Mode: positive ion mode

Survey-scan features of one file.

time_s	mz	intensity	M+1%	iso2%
62	385.127	1.3e4	-	-
62	170.065	6.3e3	21	-
63	307.084	2.7e4	24	-
63	326.057	9.6e3	25	-
67	255.942	6.4e3	-	-
68	271.154	1.2e4	29	-
69	165.047	7.0e3	-	-
70	158.027	2.5e4	-	-
70	311.124	7.6e3	19	-
74	257.979	6.1e3	-	-
75	290.086	1.9e4	12	-
75	130.967	1.3e4	-	-
75	136.062	3.4e4	7	-
78	255.945	7.7e3	-	-
79	218.151	1.0e4	-	-
81	158.961	6.1e3	-	-
82	236.073	2.6e4	-	-
83	236.070	2.7e4	-	-
85	257.975	5.9e3	-	-
88	322.054	7.6e3	-	-
88	306.081	2.1e4	-	-
88	159.028	1.0e4	-	-
89	152.058	6.0e4	-	-
89	284.099	1.1e4	-	-
89	559.150	3.1e4	20	4
89	236.073	1.9e4	-	-
89	353.041	1.2e4	-	-
89	220.999	8.6e3	-	-
91	241.981	3.3e4	-	-
91	316.054	3.3e4	-	-
91	88.952	1.8e4	-	-
91	285.103	1.5e4	-	-
91	198.940	1.4e4	-	-
91	77.038	1.2e4	-	-
91	100.111	1.1e4	-	-
91	231.908	9.4e3	-	-
91	151.035	8.4e3	-	-
91	375.187	7.9e3	-	-
91	220.875	7.7e3	-	-
91	280.098	7.1e3	-	-
93	110.008	2.6e4	-	-
93	158.961	6.3e3	-	-
93	257.979	5.7e3	-	-
95	255.942	7.2e3	-	-
95	215.093	6.7e3	-	-
103	160.987	1.4e4	-	-
104	220.026	6.6e3	-	-
104	159.968	9.6e3	-	-
104	118.122	9.1e3	-	-
104	128.019	2.0e4	-	-
105	273.955	1.3e4	-	-
105	203.034	8.9e3	-	-
105	290.945	8.1e3	-	-
105	220.023	6.6e3	-	-
105	185.023	6.2e3	-	-
106	79.018	6.9e3	-	-
106	387.708	1.5e4	40	-
106	134.117	1.1e4	-	-
107	188.066	5.9e4	7	-
107	406.684	6.2e3	-	-
107	257.979	6.0e3	-	-
109	285.667	1.7e4	31	-
109	165.047	6.1e3	17	-
109	412.255	2.2e4	23	7
109	304.640	8.2e3	32	-
109	570.324	7.2e3	31	-
110	206.632	5.7e3	22	-
110	255.945	7.1e3	-	-
111	255.942	7.2e3	-	-
111	139.018	6.4e3	-	-
111	167.012	7.3e3	-	-
111	323.181	7.3e3	-	-
111	310.507	6.2e3	52	-
111	323.186	8.2e3	43	-
112	280.674	1.4e4	-	-
112	349.712	1.0e4	36	-
112	630.082	3.0e4	18	8
112	542.066	2.3e4	16	-
112	355.038	2.2e4	-	-
112	327.060	2.0e4	24	-
112	653.110	1.9e4	-	-
112	136.062	1.4e4	-	-
112	334.520	1.4e4	-	-
112	358.209	1.2e4	53	-
112	668.028	1.1e4	-	-
112	338.048	7.4e3	-	-
112	560.339	7.2e3	32	-
112	278.071	7.1e3	-	-
112	346.535	6.1e3	-	-
112	395.230	5.8e3	-	-
112	263.354	5.7e3	-	-
113	112.050	2.4e4	-	-
113	413.203	1.2e4	25	-
113	388.007	6.0e3	-	-
113	152.056	5.2e4	-	-
113	354.030	3.0e4	27	-
113	153.041	2.5e4	-	-
113	556.005	9.8e3	-	-
113	335.058	8.9e3	-	-
113	354.531	8.8e3	-	-
